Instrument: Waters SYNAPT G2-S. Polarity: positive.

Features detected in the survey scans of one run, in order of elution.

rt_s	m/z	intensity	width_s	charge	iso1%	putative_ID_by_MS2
826	114.102	9.6e2	64	-	-
826	942.695	8.7e2	14	-	-
826	235.166	7.1e2	98	-	-
826	701.526	7.0e2	16	-	-
826	98.071	5.8e2	77	-	-
826	761.583	5.8e2	14	-	-
826	523.468	5.7e2	37	-	-
826	969.729	5.2e2	25	-	-
826	1009.709	5.0e2	29	-	-
826	139.123	4.9e2	25	-	-
826	911.650	4.9e2	18	-	-
828	577.515	3.9e4	110	1	38	C37H69O4+
828	604.534	4.9e3	84	-	-
828	124.087	3.1e3	83	-	-
828	666.634	9.2e2	25	1	46
828	95.060	8.3e2	75	-	-
828	233.150	7.9e2	46	-	-
828	125.082	7.6e2	71	-	-
828	147.066	7.1e2	45	-	-
828	679.558	6.1e2	50	-	-
828	1005.687	6.0e2	16	-	-
828	592.496	5.8e2	29	-	-
828	773.523	5.4e2	43	-	-
828	196.155	5.4e2	77	-	-
830	632.630	2.6e4	102	-	-	Cer 42:1;O2, C42H83NO3 [M+H-H2O]+
830	339.287	8.3e3	93	-	-
830	313.272	7.0e3	95	1	25
830	149.082	2.2e3	87	-	-
830	165.113	1.8e3	85	-	-
830	180.124	1.7e3	58	-	-
830	194.139	1.6e3	58	-	-
830	645.534	1.6e3	44	-	-
830	109.076	1.5e3	68	-	-
830	134.071	1.2e3	73	-	-
830	176.092	1.2e3	66	-	-
830	969.694	9.2e2	16	-	-
830	736.602	8.2e2	46	-	-
830	193.144	7.7e2	89	-	-
830	137.107	7.4e2	52	-	-
830	774.582	6.6e2	12	-	-
